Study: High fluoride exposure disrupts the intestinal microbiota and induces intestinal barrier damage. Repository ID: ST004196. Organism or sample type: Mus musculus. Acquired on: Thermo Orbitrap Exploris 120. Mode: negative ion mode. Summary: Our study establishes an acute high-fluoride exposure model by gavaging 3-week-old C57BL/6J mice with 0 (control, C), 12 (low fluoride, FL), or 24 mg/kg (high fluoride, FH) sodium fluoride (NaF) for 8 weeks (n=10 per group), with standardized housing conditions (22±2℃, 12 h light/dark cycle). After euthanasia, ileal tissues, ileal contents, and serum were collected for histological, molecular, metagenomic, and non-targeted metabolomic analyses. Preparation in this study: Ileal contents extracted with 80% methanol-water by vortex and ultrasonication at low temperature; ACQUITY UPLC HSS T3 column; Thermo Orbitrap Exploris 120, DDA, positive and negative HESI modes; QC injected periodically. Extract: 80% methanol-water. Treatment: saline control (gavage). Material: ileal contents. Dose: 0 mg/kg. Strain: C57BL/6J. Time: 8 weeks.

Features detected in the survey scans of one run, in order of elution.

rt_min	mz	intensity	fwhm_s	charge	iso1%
0.62	164.0383	4.9e5	3	-	-
0.62	771.0611	3.7e6	2	1	18
0.62	602.1501	3.1e6	2	1	18
0.62	896.0753	2.2e6	2	1	17
0.62	537.0061	1.7e6	2	1	20
0.62	727.1642	1.5e6	2	-	-
0.62	128.0350	1.4e6	3	-	-
0.62	410.0120	9.9e5	3	-	-
0.62	852.1790	9.0e5	2	-	-
0.62	477.1355	8.9e5	2	-	-
0.62	548.1476	7.8e5	3	-	-
0.62	673.1617	6.7e5	3	-	-
0.62	682.0234	5.6e5	1	-	-
0.63	210.0647	4.3e6	3	1	9
0.63	874.0936	2.6e6	2	1	29
0.63	549.1311	2.1e6	2	-	-
0.63	217.0478	1.6e6	2	-	-
0.63	263.0833	1.1e6	4	-	-
0.63	102.0558	1.0e6	3	-	-
0.63	320.0651	9.3e5	3	-	-
0.63	286.0597	9.1e5	4	-	-
0.63	232.0933	8.0e5	3	-	-
0.63	674.1451	8.0e5	2	-	-
0.63	999.1079	6.9e5	2	-	-
0.63	785.0557	6.9e5	2	-	-
0.63	233.0774	3.1e6	3	-	-
0.63	326.1085	1.0e6	2	-	-
0.63	79.9577	7.6e5	2	-	-
0.63	452.1180	7.1e5	3	-	-
0.63	181.0381	7.0e5	3	-	-
0.63	385.1025	6.3e5	4	-	-
0.63	312.0928	6.3e5	2	-	-
0.63	239.0768	5.5e5	1	-	-
0.63	410.1262	4.9e5	3	-	-
0.63	245.0428	4.4e6	3	1	10
0.63	274.1039	4.2e6	5	1	11
0.63	399.1182	2.7e6	3	-	-
0.63	187.0375	2.0e6	2	-	-
0.63	219.0982	1.5e6	2	-	-
0.63	358.0916	1.3e6	4	-	-
0.63	113.0242	1.1e6	3	-	-
0.63	275.0532	8.9e5	4	-	-
0.63	381.0631	8.7e5	3	-	-
0.63	252.0542	8.7e5	2	-	-
0.63	201.0876	8.2e5	3	-	-
0.63	189.0345	7.8e5	2	-	-
0.63	777.1155	6.5e5	1	-	-
0.63	219.0450	6.4e5	3	-	-
0.64	630.1200	3.7e6	2	1	19
0.64	318.0494	3.5e6	4	1	10
0.64	203.0669	2.3e6	3	-	-
0.64	88.9879	1.5e6	4	-	-
0.64	755.1345	1.5e6	2	-	-
0.64	527.0870	1.4e6	2	-	-
0.64	231.0087	1.2e6	3	-	-
0.64	652.1017	1.2e6	2	-	-
0.64	175.0244	1.1e6	2	-	-
0.64	260.0883	1.0e6	5	-	-
0.64	201.0167	1.0e6	4	-	-
0.64	328.0812	9.9e5	3	-	-
0.64	880.1488	9.9e5	2	-	-
0.64	319.0336	8.0e5	3	-	-
0.64	326.0721	7.8e5	2	-	-
0.64	189.0877	7.8e5	2	-	-
0.64	466.1224	6.1e5	3	-	-
0.64	722.0077	5.7e5	3	-	-
0.64	72.9930	5.4e5	4	-	-
0.64	825.0411	5.3e5	2	-	-
0.64	389.0924	5.2e5	3	-	-
0.64	575.0123	3.0e6	3	1	20
0.64	194.0125	1.3e6	4	-	-
0.64	700.0271	1.3e6	3	1	22
0.64	197.0122	1.2e6	4	-	-
0.64	130.0619	1.1e6	3	-	-
0.64	471.9799	9.7e5	3	-	-
0.64	511.1601	9.0e5	1	-	-
0.64	636.1744	8.7e5	2	-	-
0.64	380.0904	7.8e5	2	-	-
0.64	414.1247	6.9e5	3	-	-
0.64	387.0769	6.7e5	3	-	-
0.64	163.0244	6.2e5	3	-	-
0.64	166.0385	5.7e5	2	-	-
0.64	126.9870	5.3e5	2	-	-
0.65	433.1125	2.8e6	3	-	-
0.65	581.0670	1.2e6	2	-	-
0.65	596.9940	1.2e6	3	-	-
0.65	267.0717	1.2e6	3	-	-
0.65	124.0143	6.6e5	3	-	-
0.65	152.0020	5.6e5	3	-	-
0.65	242.1142	5.5e5	3	-	-
0.65	831.0962	5.1e5	2	-	-
0.65	255.0762	5.0e5	1	-	-
0.65	282.0508	3.6e6	2	1	9
0.65	229.0117	2.5e6	3	-	-
0.65	200.9677	2.3e6	4	-	-
0.65	449.9977	2.0e6	3	1	12
0.65	253.0494	2.0e6	5	-	-
0.65	136.0071	1.9e6	4	-	-
0.65	507.1491	1.9e6	3	-	-
0.65	164.8357	1.7e6	4	-	-
0.65	131.0348	1.3e6	4	-	-
0.65	122.9755	1.1e6	4	-	-
0.65	356.1188	1.1e6	2	-	-
0.65	353.1213	1.1e6	4	-	-
0.65	202.0830	1.1e6	2	-	-
0.65	140.9861	9.3e5	4	-	-
0.65	532.0797	8.8e5	2	-	-
0.65	112.9547	8.3e5	3	-	-
0.65	167.9969	7.7e5	5	-	-
0.65	242.0515	7.4e5	2	-	-
0.65	706.0816	7.3e5	2	-	-
0.65	197.0219	6.0e5	3	-	-
0.65	657.0936	5.6e5	1	-	-
0.65	212.0231	5.3e5	4	-	-
0.65	293.0808	5.2e5	2	-	-
0.66	345.0962	3.6e6	3	1	12
0.66	324.9833	2.8e6	3	-	-
0.66	418.1112	2.7e6	3	1	19
0.66	346.0816	1.4e6	3	-	-
0.66	344.0747	1.3e6	3	-	-
0.66	196.0724	1.3e6	2	-	-
0.66	195.0101	9.5e5	2	-	-
0.66	212.0406	9.0e5	2	-	-
0.66	297.0823	8.4e5	3	-	-
0.66	509.0743	6.1e5	2	-	-
0.66	416.1399	5.7e5	3	-	-
0.66	583.1106	5.7e5	2	-	-
0.66	271.0511	5.6e5	2	-	-
0.66	269.0541	1.6e6	2	-	-
0.66	525.9595	8.4e5	3	-	-
0.66	229.0826	8.2e5	1	-	-
0.66	221.0597	8.2e5	2	-	-
0.66	367.1347	8.0e5	3	-	-
0.66	250.0057	8.0e5	3	-	-
0.66	340.0310	5.9e5	4	-	-
0.66	217.9795	5.7e5	4	-	-
0.66	276.1195	5.5e5	2	-	-
0.66	472.0021	5.0e5	3	-	-
0.67	149.0452	3.1e6	4	-	-
0.67	191.0193	2.4e6	4	-	-
0.67	177.0401	1.6e6	4	-	-
0.67	258.0742	1.5e6	2	-	-
0.67	325.0341	1.0e6	3	-	-
0.67	150.0228	7.2e5	2	-	-
0.67	329.0112	4.0e6	12	1	11
0.67	303.1303	3.4e6	1	1	8
0.67	215.1033	3.2e6	2	-	-
0.67	193.8152	3.1e6	2	-	-
0.67	400.9448	2.7e6	3	-	-
0.67	367.0920	2.3e6	1	-	-
0.67	80.9748	2.1e6	4	-	-
0.67	246.9774	1.9e6	9	-	-
0.67	428.1447	1.6e6	2	-	-
0.67	617.1214	1.3e6	1	-	-
0.67	207.8364	1.2e6	2	-	-
0.67	129.0191	1.1e6	9	-	-
0.67	82.9718	1.0e6	4	-	-
0.67	362.9390	8.7e5	2	-	-
0.67	300.0392	8.6e5	7	-	-
0.67	422.9269	8.2e5	5	-	-
0.67	203.7986	7.3e5	2	-	-
0.68	179.0558	4.2e6	2	1	7
0.68	247.0931	3.9e6	2	1	8
0.68	372.1074	1.8e6	1	-	-
0.68	221.9743	1.2e6	3	-	-
0.68	205.8392	1.2e6	3	-	-
0.68	304.1146	8.3e5	2	-	-
0.68	225.0069	6.0e5	6	-	-
0.68	271.9876	5.5e5	4	-	-
0.68	387.1066	5.1e5	2	-	-
0.68	309.0394	4.8e5	1	-	-
0.68	166.0176	4.4e6	3	-	-
0.68	332.0652	1.8e6	2	1	24
0.68	400.1025	1.7e6	1	-	-
0.69	199.0376	1.9e6	1	-	-
0.69	186.0185	1.8e6	2	-	-
0.69	243.0982	1.8e6	1	-	-
0.69	185.0928	1.6e6	1	-	-
0.69	375.0529	1.5e6	1	1	15
0.69	248.0770	1.5e6	2	-	-
0.69	209.0662	1.3e6	2	-	-
0.69	351.0562	1.2e6	2	-	-
0.69	342.0970	9.5e5	1	-	-
0.69	192.0333	8.4e5	2	-	-
0.69	284.0538	8.4e5	2	-	-
0.69	242.0782	7.5e5	2	-	-
0.69	362.0211	7.5e5	1	-	-
0.69	204.0510	7.0e5	2	-	-
0.69	201.0345	5.6e5	2	-	-
0.69	196.0281	5.4e5	4	-	-
0.69	220.0821	5.3e5	2	-	-
0.69	234.0615	5.1e5	2	-	-
0.69	217.0826	4.4e6	2	1	12
0.69	300.0579	3.5e6	2	1	8
0.69	418.0666	3.4e6	1	-	-
0.69	286.0152	3.2e6	2	-	-
0.69	368.0759	3.1e6	2	-	-
0.69	334.0456	2.9e6	1	-	-
0.69	326.0642	2.9e6	2	1	13
0.69	293.0193	2.7e6	2	-	-
0.69	314.0736	2.7e6	2	-	-
0.69	321.0823	2.4e6	2	1	15
0.69	202.9974	2.4e6	2	-	-
0.69	239.0436	2.3e6	2	-	-
0.69	361.0626	2.0e6	2	1	12
0.69	150.0419	1.9e6	2	-	-
0.69	290.0877	1.9e6	2	-	-
0.69	217.1189	1.9e6	1	-	-
0.69	281.0535	1.6e6	2	-	-
0.69	187.1084	1.5e6	1	-	-
0.69	168.0178	1.4e6	2	-	-
0.69	245.1138	1.4e6	3	-	-
0.69	313.0340	1.3e6	2	-	-
0.69	163.0609	1.3e6	2	-	-
0.69	288.0120	1.2e6	2	-	-
0.69	385.1109	1.1e6	1	-	-
0.69	363.0782	1.1e6	2	-	-
0.69	266.0626	1.0e6	2	-	-
0.69	204.9944	9.8e5	2	-	-
0.69	206.0489	9.3e5	2	-	-
0.69	443.1162	9.2e5	1	-	-
0.69	294.0308	8.0e5	2	-	-
0.69	376.1350	7.3e5	1	-	-
0.69	241.0407	6.9e5	1	-	-
0.69	193.0714	6.9e5	1	-	-
0.69	261.0722	6.7e5	2	-	-
0.69	302.1353	6.7e5	2	-	-
0.69	208.0281	6.6e5	2	-	-
0.69	458.1148	6.4e5	1	-	-
0.69	119.0348	6.4e5	5	-	-
0.69	371.0948	6.4e5	1	-	-
0.69	330.1302	6.4e5	1	-	-
0.69	172.0612	6.3e5	1	-	-
0.69	359.0470	6.1e5	2	-	-
0.69	290.0987	6.0e5	1	-	-
0.69	112.9713	6.0e5	8	-	-
0.69	376.0993	6.0e5	2	-	-
0.69	303.0576	5.9e5	1	-	-
0.69	415.1018	5.6e5	1	-	-
0.69	353.0827	5.5e5	2	-	-
0.69	244.1299	5.4e5	2	-	-
0.69	188.0155	5.3e5	2	-	-
0.69	223.0753	5.1e5	2	-	-
0.69	476.1260	5.1e5	1	-	-
0.69	357.0594	5.0e5	2	-	-
0.70	411.0898	4.4e6	2	1	12
0.70	314.0173	3.3e6	2	-	-
0.70	230.0163	3.1e6	2	-	-
0.70	264.9880	2.4e6	2	-	-
0.70	173.0565	2.0e6	2	-	-
0.70	187.0721	1.9e6	1	-	-
0.70	224.0231	1.8e6	2	-	-
0.70	357.0301	1.6e6	1	-	-
0.70	390.1145	1.4e6	2	-	-
0.70	116.0715	1.3e6	4	-	-
0.70	115.0034	1.3e6	3	-	-
0.70	231.9409	1.2e6	2	-	-
0.70	124.0147	1.1e6	2	-	-
0.70	410.0866	1.1e6	1	-	-
0.70	434.1166	1.0e6	2	-	-
0.70	183.0156	9.3e5	1	-	-
0.70	315.0495	8.2e5	1	-	-
0.70	494.1080	6.4e5	1	-	-
0.70	248.1133	6.3e5	1	-	-
0.70	216.0986	5.7e5	2	-	-
0.70	413.1421	4.9e5	1	-	-
0.70	116.0351	4.9e5	5	-	-
0.70	302.0654	3.7e6	2	1	10
0.70	224.9793	3.1e6	2	-	-
0.70	289.0672	2.2e6	2	1	19
0.70	369.0600	1.6e6	2	-	-
0.70	389.9787	1.5e6	2	-	-
0.70	391.1032	1.1e6	2	-	-
0.70	218.0665	9.4e5	4	-	-
0.70	226.9763	9.4e5	2	-	-
0.70	322.0400	5.4e5	2	-	-
0.70	320.0439	5.3e5	2	-	-
0.70	329.9929	4.9e5	3	-	-
0.70	266.0888	2.5e6	2	1	11
0.70	377.0832	1.3e6	2	-	-
0.70	187.8606	5.3e5	8	-	-
0.71	174.0404	1.1e6	3	-	-
0.71	251.0779	9.0e5	8	-	-
0.71	206.0013	7.3e5	8	-	-
0.72	221.9508	3.4e6	5	-	-
0.72	94.9249	2.1e6	3	-	-
0.72	183.9626	2.0e6	7	-	-
0.72	189.9885	8.9e5	7	-	-
0.72	232.0464	5.3e5	12	-	-
0.72	284.9463	5.1e5	4	-	-
0.72	92.9278	2.7e6	4	-	-
0.72	257.9274	1.0e6	4	-	-
0.72	383.1214	8.5e5	2	-	-
0.72	253.9987	7.8e5	2	-	-
0.72	240.0222	7.1e5	2	-	-
0.72	231.1345	5.2e5	2	-	-
0.72	225.9860	5.0e5	8	-	-
0.73	180.0662	2.5e6	3	1	11
0.73	238.0248	1.9e6	2	-	-
0.73	119.9467	6.8e5	4	-	-
0.73	295.9834	6.1e5	2	-	-
0.73	385.0208	5.1e5	2	-	-
0.73	204.0041	2.1e6	8	-	-
0.73	148.0435	1.2e6	6	-	-
0.73	279.9093	7.1e5	4	-	-
0.73	197.9396	6.8e5	4	-	-
0.74	248.0534	7.7e5	4	-	-
0.74	328.9622	7.0e5	6	-	-
0.75	290.0624	2.8e6	4	1	10
0.75	208.9846	2.1e6	5	-	-
0.75	102.9566	9.2e5	9	-	-
0.75	368.9470	8.8e5	6	-	-
0.75	146.9656	5.4e5	3	-	-
0.75	417.9997	7.0e5	6	-	-
0.76	231.0230	5.8e5	5	-	-
0.76	128.0351	4.0e6	4	1	6
0.77	273.0723	2.1e6	8	1	14
0.77	257.9720	1.3e6	6	-	-
0.77	227.0669	1.1e6	8	1	12
0.77	118.0507	2.5e6	3	-	-
0.77	339.0494	1.2e6	6	-	-
0.78	235.9901	7.4e5	5	-	-
0.78	160.0612	6.4e5	6	-	-
0.78	279.0265	1.5e6	7	1	7
0.78	280.0100	6.5e5	10	-	-
0.79	243.9563	1.7e6	12	-	-
0.79	352.0810	9.0e5	7	-	-
0.80	317.0984	8.8e5	3	1	11
0.80	236.0209	5.1e5	4	-	-
0.80	191.9945	1.1e6	8	-	-
0.80	214.0329	5.7e5	9	-	-
0.82	399.0454	7.9e5	9	-	-
0.82	111.0198	2.7e6	3	-	-
0.82	118.0507	2.3e6	3	-	-
0.83	172.9581	5.0e5	9	-	-
0.84	110.9756	3.4e6	2	-	-
0.84	391.9954	1.6e6	11	-	-
0.84	112.9854	1.7e6	8	-	-
0.85	75.0086	1.7e6	12	-	-
0.87	75.0086	1.7e6	1	-	-
0.88	87.0086	2.0e6	13	-	-
0.89	235.0390	9.0e5	4	1	8
0.89	235.9257	7.7e5	7	-	-
0.90	389.9797	1.4e6	8	-	-
0.90	190.9281	7.9e5	6	-	-
0.90	75.0086	1.7e6	2	-	-
0.90	170.9424	5.3e5	6	-	-
0.91	227.9638	7.6e5	6	-	-
0.91	290.0877	2.0e6	4	1	13
0.92	75.0086	1.7e6	17	-	-
0.92	208.0282	1.2e6	3	1	7
0.92	351.0561	1.0e6	3	1	14
0.93	126.9527	5.3e5	4	-	-
0.93	203.0670	4.1e6	2	1	8
0.93	242.0778	2.8e6	1	1	9
0.93	288.0832	2.1e6	1	-	-
0.93	262.0015	1.7e6	2	-	-
0.93	103.0035	1.1e6	4	-	-
0.93	278.0545	9.7e5	1	1	10
0.93	194.9271	7.7e5	3	-	-
0.93	186.0185	5.8e5	1	-	-
0.94	217.0826	2.7e6	2	-	-
0.94	281.9855	1.2e6	1	-	-
0.94	173.0564	5.9e5	3	-	-
0.94	187.1084	7.4e5	2	-	-
0.94	318.0699	6.5e5	1	-	-
0.94	231.0982	3.6e6	2	1	11
0.94	245.1137	1.3e6	2	-	-
0.94	145.0139	1.1e6	2	-	-
0.94	301.0420	9.8e5	1	-	-
0.94	367.9969	7.9e5	2	-	-
0.94	385.1107	7.6e5	1	-	-
0.94	205.0286	7.4e5	2	-	-
0.94	373.0563	6.3e5	2	-	-
0.94	235.0082	6.3e5	2	-	-
0.94	403.9954	5.7e5	2	-	-
0.94	314.0737	5.3e5	2	-	-
0.94	332.0662	5.0e5	2	-	-
0.95	342.0681	2.9e6	1	-	-
0.95	671.1049	2.6e6	1	-	-
0.95	503.0768	2.5e6	1	-	-
0.95	251.0226	2.1e6	2	1	14
0.95	378.0716	1.9e6	2	-	-
0.95	321.0822	1.8e6	2	-	-
0.95	261.0722	1.8e6	1	-	-
0.95	122.0245	1.7e6	2	-	-
0.95	168.0178	1.7e6	2	-	-
0.95	266.0333	1.7e6	2	-	-
0.95	124.0149	1.6e6	2	-	-
0.95	406.0111	1.3e6	4	-	-
0.95	399.1263	1.3e6	1	-	-
0.95	249.0612	1.2e6	2	-	-
0.95	268.0489	1.2e6	2	-	-
0.95	271.9899	1.2e6	2	-	-
0.95	187.0720	1.1e6	2	-	-
0.95	319.0537	9.8e5	1	-	-
0.95	320.0439	9.8e5	2	-	-
0.95	236.0229	9.4e5	2	-	-
0.95	253.0383	9.3e5	2	-	-
0.95	156.0298	9.2e5	2	-	-
